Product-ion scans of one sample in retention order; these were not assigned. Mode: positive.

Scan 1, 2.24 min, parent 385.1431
MZ = [385.1450, 326.1036, 314.1091, 295.1078, 268.0987, 264.1161, 248.0942, 238.0592, 237.0583, 234.1139, 227.0767, 225.0590, 222.1147, 221.1057, 207.0090, 205.0858, 204.0244, 197.0614, 195.0448, 194.0878, 194.0407, 193.0326, 191.0929, 181.0852, 179.0192, 163.1114, 162.0702, 76.0234];
intensity = [90, 57, 10, 5, 6, 7, 6, 10, 100, 5, 23, 11, 13, 5, 6, 15, 6, 7, 6, 6, 33, 5, 10, 47, 18, 5, 5, 6];

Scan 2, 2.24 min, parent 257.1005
MZ = [257.0980, 239.1496, 235.0500, 230.9282, 224.9965, 185.0445, 183.9911, 171.0123, 169.0437, 138.9815, 133.0893, 132.9585, 127.0765, 89.0598, 87.0476];
intensity = [100, 6, 9, 11, 11, 6, 9, 8, 9, 13, 10, 7, 9, 9, 7];

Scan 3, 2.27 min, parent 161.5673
MZ = [148.0557, 145.0222, 141.9545, 139.0521, 128.0372, 126.0447, 124.0382, 119.0021, 117.0400, 104.9829, 100.9918];
intensity = [20, 17, 7, 100, 5, 29, 8, 5, 6, 9, 8];

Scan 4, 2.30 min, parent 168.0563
MZ = [168.0554, 162.0274, 162.0063, 155.0523, 151.0926, 148.1166, 148.0591, 147.9309, 145.0617, 139.0510, 137.0115, 135.0539, 133.0833, 126.0448, 125.0356, 124.9921, 120.0736, 118.9972, 115.0040, 104.0308, 103.0406, 98.0831, 84.9594];
intensity = [100, 2, 3, 3, 3, 4, 11, 3, 3, 16, 3, 4, 3, 20, 5, 3, 5, 3, 2, 4, 3, 4, 6];

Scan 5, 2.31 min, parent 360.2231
MZ = [353.7060, 338.1930, 332.9252, 323.1775, 322.8153, 320.0151, 317.1170, 307.1712, 290.8412, 277.1348, 254.0786, 253.1617, 244.0067, 229.0316, 219.1198, 218.0985, 217.0347, 201.1118, 197.1010, 187.0103, 175.0843, 163.0796, 139.0768, 131.0734, 113.0591, 99.0420, 95.0478, 87.0442];
intensity = [6, 5, 5, 5, 6, 9, 7, 26, 5, 12, 9, 9, 5, 5, 16, 7, 9, 11, 5, 8, 8, 14, 7, 33, 17, 5, 9, 100];

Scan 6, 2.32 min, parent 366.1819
MZ = [366.1796, 351.1501, 350.3532, 348.1767, 347.1679, 347.1141, 328.1330, 321.1192, 321.0922, 303.1175, 300.0891, 285.0651, 279.2248, 270.0757, 246.1142, 181.0495, 105.0476];
intensity = [25, 3, 3, 21, 100, 3, 5, 10, 4, 4, 4, 3, 4, 4, 4, 4, 7];

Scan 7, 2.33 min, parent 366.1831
MZ = [366.1794, 364.1714, 357.3652, 355.0510, 349.1797, 348.1753, 347.1702, 347.1137, 319.0970, 301.0876, 299.0447, 295.0568, 278.0760, 277.1029, 251.0825, 233.0788, 207.9846, 200.0656, 200.0150, 199.1643, 191.0198, 182.0805, 174.0352, 130.9824, 86.0594];
intensity = [55, 8, 4, 5, 4, 21, 100, 5, 8, 3, 6, 3, 5, 4, 4, 4, 5, 4, 3, 7, 5, 4, 6, 4, 4];

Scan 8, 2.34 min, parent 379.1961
MZ = [379.1961, 377.1513, 366.9757, 362.1597, 361.1469, 349.9998, 344.1381, 305.1597, 295.9774, 290.1693, 289.9529, 271.0411, 265.1016, 265.0702, 261.1818, 247.0467, 239.1235, 231.0265, 227.2063, 207.0505, 198.0865, 129.0524, 119.0536, 116.9695, 113.9762, 81.0349];
intensity = [100, 19, 5, 6, 56, 9, 6, 5, 7, 6, 6, 4, 6, 7, 5, 11, 6, 6, 17, 10, 6, 6, 10, 7, 6, 10];

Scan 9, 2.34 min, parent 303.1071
MZ = [303.1046, 301.1414, 299.0522, 285.1802, 284.1862, 283.1736, 239.0250, 231.0828, 221.0133, 215.0541, 189.0073, 180.9894, 177.1171, 166.9463, 144.0963, 134.9506, 130.0719, 124.9920];
intensity = [100, 22, 11, 11, 15, 15, 20, 31, 27, 12, 19, 15, 15, 15, 20, 15, 20, 17];

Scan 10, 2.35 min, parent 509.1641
MZ = [509.1638, 507.1699, 499.2534, 493.2110, 492.7803, 491.2269, 483.1177, 435.1754, 431.2794, 415.1866, 411.8503, 410.6506, 400.0767, 387.0894, 361.1875, 353.0212, 349.1975, 337.2113, 269.8321, 243.1156, 241.0764, 239.0906, 230.0401, 200.0783, 195.0618, 188.9095, 177.1093, 95.0098];
intensity = [100, 4, 7, 5, 5, 6, 6, 6, 5, 6, 5, 5, 5, 6, 5, 5, 5, 4, 4, 7, 5, 10, 5, 8, 4, 6, 5, 6];

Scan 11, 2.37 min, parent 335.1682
MZ = [335.1680, 333.1845, 333.1201, 331.7072, 320.2966, 318.1557, 317.1161, 315.1156, 304.1364, 303.1443, 303.0954, 301.0628, 299.2005, 272.9888, 262.8412, 232.9842, 186.0518, 172.0751, 170.9637, 163.0442, 161.0595, 156.1061, 144.0086, 131.9519, 103.0383, 100.9978, 89.0626, 79.0553];
intensity = [100, 3, 11, 3, 2, 2, 8, 2, 3, 33, 3, 3, 3, 2, 3, 3, 2, 2, 3, 3, 3, 2, 3, 3, 3, 5, 3, 3];

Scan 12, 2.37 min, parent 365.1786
MZ = [365.1779, 363.1605, 363.1201, 347.1675, 325.8559, 320.1389, 319.1279, 293.2852, 288.9376, 288.9074, 285.1374, 275.1064, 263.9980, 249.1841, 247.0676, 243.1102, 233.0637, 189.0200, 187.0616, 155.0714, 81.0717];
intensity = [100, 36, 10, 34, 13, 5, 8, 13, 4, 6, 8, 9, 5, 8, 11, 5, 5, 9, 7, 7, 6];

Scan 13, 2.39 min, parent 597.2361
MZ = [597.2414, 595.1331, 581.2950, 576.2863, 576.0737, 543.1636, 537.9297, 537.2206, 532.0891, 523.2054, 520.1243, 474.2062, 471.4629, 467.2467, 448.1017, 437.1467, 416.1645, 381.1330, 376.0000, 345.9879, 265.0186, 263.0099, 232.0892, 231.0889, 190.9060, 133.0631, 129.0697, 82.0359];
intensity = [100, 6, 8, 8, 6, 8, 10, 7, 6, 8, 11, 7, 6, 10, 6, 7, 7, 7, 9, 7, 11, 8, 12, 9, 7, 9, 8, 8];

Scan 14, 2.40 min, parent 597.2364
MZ = [597.2410, 581.1609, 553.5868, 535.0811, 523.8209, 523.3350, 523.2034, 489.2299, 439.0561, 435.2028, 411.1593, 410.9119, 377.1114, 373.4359, 346.7798, 333.0730, 283.9222, 261.1283, 254.9355, 253.0713, 252.8628, 198.1270, 195.0055, 184.0676, 157.1006, 153.0925, 145.1013, 139.0399];
intensity = [100, 8, 8, 7, 11, 8, 9, 11, 9, 6, 7, 11, 7, 14, 6, 7, 6, 11, 7, 11, 7, 10, 7, 6, 10, 6, 6, 6];

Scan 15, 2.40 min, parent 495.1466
MZ = [495.1483, 493.2482, 493.1713, 492.2718, 480.2535, 479.2283, 475.2799, 453.1089, 411.9704, 390.2115, 387.7098, 376.2009, 375.2003, 365.1025, 327.1435, 316.1195, 311.2158, 291.1138, 266.1121, 256.7570, 197.0552, 190.0666, 189.0442, 183.0300, 169.0835, 149.1320, 139.1106, 135.0589];
intensity = [100, 5, 6, 5, 5, 5, 6, 5, 5, 5, 4, 5, 9, 5, 4, 6, 4, 5, 4, 5, 5, 6, 7, 5, 8, 5, 5, 4];

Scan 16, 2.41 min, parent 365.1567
MZ = [365.1589, 363.1629];
intensity = [24, 100];

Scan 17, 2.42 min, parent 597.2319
MZ = [597.2379, 595.2303, 594.2525, 580.2143, 565.2127, 553.8394, 523.2071, 518.3472, 501.2948, 483.0935, 479.1487, 476.9315, 456.1836, 425.1333, 412.0813, 405.1534, 403.1632, 349.1858, 338.0240, 333.7203, 255.0365, 254.1193, 217.1161, 211.0462, 203.0469, 195.0047, 187.1012, 173.0120];
intensity = [100, 7, 8, 8, 7, 11, 7, 8, 8, 7, 7, 13, 7, 8, 9, 8, 10, 14, 6, 12, 6, 9, 8, 11, 7, 11, 8, 8];

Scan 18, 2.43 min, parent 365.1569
MZ = [365.1584, 363.1636, 305.1562];
intensity = [22, 100, 9];

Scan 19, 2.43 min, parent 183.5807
MZ = [181.0409, 169.0124, 163.0305, 161.0651, 161.0161, 160.0719, 159.0302, 152.0380, 148.0556, 145.0165, 143.0022, 142.9499, 141.9575, 139.0523, 138.0434, 137.0139, 134.8430, 131.9732, 126.0463, 121.0666, 119.0014, 117.0394, 113.0351, 100.9869, 97.9686];
intensity = [5, 5, 26, 100, 7, 14, 4, 7, 19, 13, 13, 8, 16, 72, 8, 7, 8, 6, 8, 5, 11, 7, 9, 7, 12];

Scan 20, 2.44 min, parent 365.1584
MZ = [365.1597, 363.1638, 305.1593];
intensity = [12, 100, 10];

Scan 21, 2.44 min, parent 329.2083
MZ = [329.2070, 327.2020, 284.1799, 283.1744, 239.1509, 221.1391, 177.1139, 134.0905, 133.0872, 90.0646, 89.0603];
intensity = [4, 88, 3, 8, 6, 5, 39, 9, 100, 5, 90];

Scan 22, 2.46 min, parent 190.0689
MZ = [190.0691, 182.0598, 173.9816, 168.0562, 163.0268, 161.0676, 160.0462, 158.9739, 155.0480, 152.0599, 148.0595, 146.0660, 139.0529, 138.0435, 132.9245, 130.0472, 126.0447, 108.0279];
intensity = [100, 2, 2, 3, 5, 29, 4, 3, 3, 9, 7, 5, 4, 3, 3, 2, 15, 4];

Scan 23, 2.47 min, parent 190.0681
MZ = [190.0683, 168.0540, 167.9776, 163.0268, 161.0654, 160.9894, 160.0923, 159.0426, 147.0375, 140.0526, 139.0520, 132.9846, 130.0518, 126.0443, 121.9777, 117.9559, 117.0407];
intensity = [100, 3, 3, 7, 29, 5, 3, 5, 6, 4, 6, 3, 5, 11, 5, 3, 4];

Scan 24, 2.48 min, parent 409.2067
MZ = [409.2043, 407.1889, 407.1509, 393.2089, 392.2037, 391.2981, 391.1963, 389.0496, 365.1430, 364.9904, 362.4236, 347.1691, 341.2292, 337.1574, 328.9939, 321.1187, 320.0125, 308.0513, 295.1142, 277.0999, 241.1386, 231.1563, 219.0960, 213.0210, 207.0619, 199.9981, 183.0934, 103.0371];
intensity = [100, 21, 3, 4, 3, 2, 36, 2, 9, 2, 3, 2, 2, 2, 2, 2, 4, 2, 2, 3, 2, 2, 3, 2, 2, 2, 2, 2];

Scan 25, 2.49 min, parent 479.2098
MZ = [479.2115, 477.2837, 477.1710, 472.2597, 464.1583, 461.2008, 459.2552, 455.8538, 436.2278, 427.0208, 423.2183, 418.1446, 405.1677, 394.2213, 393.2001, 358.9230, 331.1089, 327.2099, 305.1518, 300.0202, 258.0454, 238.9939, 235.1252, 181.0840, 171.1205, 160.9979, 123.0831, 101.0595];
intensity = [100, 4, 5, 4, 4, 5, 7, 3, 6, 4, 4, 4, 18, 3, 5, 4, 4, 3, 4, 3, 5, 5, 4, 4, 3, 3, 4, 4];

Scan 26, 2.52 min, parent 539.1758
MZ = [539.1740, 537.5958, 537.3107, 537.2247, 523.2463, 483.1646, 479.0369, 439.1537, 437.2418, 421.2437, 419.2206, 394.0719, 387.1879, 357.9127, 317.0587, 299.1307, 271.0338, 269.0609, 267.0330, 266.1151, 240.8956, 238.1081, 153.0294, 151.1000, 140.0708, 133.0846, 113.0615, 75.0469];
intensity = [100, 4, 4, 5, 9, 4, 4, 4, 10, 4, 8, 5, 3, 4, 4, 4, 4, 3, 3, 4, 3, 3, 3, 3, 4, 4, 7, 4];

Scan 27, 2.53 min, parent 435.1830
MZ = [435.1866, 433.1490, 418.2017, 417.1704, 389.1743, 374.1436, 372.9866, 364.8854, 361.1453, 349.1859, 337.1436, 321.2007, 314.2271, 299.1237, 281.0096, 251.1262, 242.0184, 239.0952, 233.1019, 232.0779, 229.0888, 225.9285, 210.1149, 207.0148, 147.9673, 146.1017, 129.0500, 87.0444];
intensity = [100, 3, 4, 4, 3, 3, 5, 3, 4, 3, 4, 3, 4, 3, 4, 3, 4, 5, 3, 5, 3, 3, 4, 3, 5, 6, 7, 6];

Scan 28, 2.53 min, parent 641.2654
MZ = [641.2642, 639.2005, 623.2361, 623.0851, 602.0215, 581.2459, 561.9707, 540.0135, 536.9846, 535.3416, 507.1937, 479.1946, 453.2004, 448.1832, 435.1645, 434.1886, 418.2903, 359.1954, 323.0828, 286.1320, 279.7793, 239.0719, 233.0715, 229.9204, 213.0724, 211.0606, 167.9310, 133.0863];
intensity = [100, 4, 4, 6, 7, 3, 3, 3, 4, 4, 3, 3, 4, 3, 3, 4, 3, 4, 3, 3, 3, 3, 3, 5, 4, 5, 3, 3];

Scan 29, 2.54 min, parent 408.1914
MZ = [408.1930, 365.1660, 364.1664, 363.1602, 337.2120, 319.1327, 313.1082, 289.1613, 287.8704, 233.0715, 187.0767, 145.0096];
intensity = [100, 5, 3, 15, 2, 4, 3, 2, 4, 3, 2, 3];

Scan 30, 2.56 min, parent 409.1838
MZ = [409.1853, 407.1887, 349.1841];
intensity = [57, 100, 4];

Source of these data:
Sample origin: Homo sapiens
MS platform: maXis impact HD
Extract: 90% ethanol-water
Method: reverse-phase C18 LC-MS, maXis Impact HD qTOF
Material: stool (fecal swab)
Title: American Gut Phase 1 - Metabolomics
